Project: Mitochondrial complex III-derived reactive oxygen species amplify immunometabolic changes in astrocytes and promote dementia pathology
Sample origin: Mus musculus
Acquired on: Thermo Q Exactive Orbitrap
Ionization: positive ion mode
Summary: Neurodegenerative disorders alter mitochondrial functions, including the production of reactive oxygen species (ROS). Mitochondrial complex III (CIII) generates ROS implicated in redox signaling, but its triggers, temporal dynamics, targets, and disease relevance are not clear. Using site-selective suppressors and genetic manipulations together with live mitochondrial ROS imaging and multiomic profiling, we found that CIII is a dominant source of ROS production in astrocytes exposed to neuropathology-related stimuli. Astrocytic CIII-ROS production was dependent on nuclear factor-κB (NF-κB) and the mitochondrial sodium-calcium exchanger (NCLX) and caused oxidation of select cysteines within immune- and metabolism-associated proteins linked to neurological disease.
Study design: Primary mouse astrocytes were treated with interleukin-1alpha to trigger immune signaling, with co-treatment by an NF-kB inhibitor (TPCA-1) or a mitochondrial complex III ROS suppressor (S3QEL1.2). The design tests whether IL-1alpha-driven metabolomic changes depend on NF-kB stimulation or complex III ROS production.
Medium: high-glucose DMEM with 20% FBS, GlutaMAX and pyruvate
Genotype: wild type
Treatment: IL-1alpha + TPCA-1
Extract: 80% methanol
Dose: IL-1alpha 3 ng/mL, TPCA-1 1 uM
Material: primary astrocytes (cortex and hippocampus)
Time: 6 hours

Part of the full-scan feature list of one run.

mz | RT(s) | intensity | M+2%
308.076 | 774 | 4.6e4 | -
460.866 | 774 | 3.9e4 | -
410.122 | 774 | 3.5e4 | -
709.933 | 774 | 3.2e4 | -
436.878 | 774 | 3.1e4 | -
273.036 | 776 | 3.7e5 | -
416.871 | 776 | 1.6e5 | -
183.974 | 776 | 1.5e5 | -
313.029 | 776 | 1.4e5 | -
379.915 | 776 | 1.0e5 | -
380.111 | 776 | 9.6e4 | -
118.082 | 776 | 5.3e4 | -
210.100 | 776 | 5.2e4 | -
458.847 | 776 | 4.6e4 | -
476.798 | 776 | 3.9e4 | -
110.071 | 776 | 2.9e4 | -
142.948 | 777 | 4.0e5 | -
358.875 | 777 | 2.2e5 | -
330.072 | 777 | 1.1e5 | -
158.922 | 777 | 6.4e4 | -
482.805 | 777 | 4.2e4 | -
394.091 | 777 | 2.9e4 | -
291.047 | 778 | 1.2e5 | -
427.094 | 778 | 1.1e5 | -
268.048 | 778 | 9.0e4 | -
303.047 | 778 | 6.5e4 | -
562.815 | 778 | 5.8e4 | -
159.076 | 778 | 4.4e4 | -
676.751 | 778 | 4.2e4 | -
262.906 | 779 | 9.2e4 | -
503.891 | 779 | 6.4e4 | -
176.139 | 779 | 4.7e4 | -
360.883 | 779 | 2.9e4 | -
207.998 | 781 | 2.2e5 | -
332.095 | 781 | 3.4e4 | -
176.091 | 781 | 3.0e4 | -
88.039 | 782 | 9.2e4 | -
296.097 | 782 | 8.7e4 | -
380.857 | 782 | 6.4e4 | -
234.077 | 782 | 5.2e4 | -
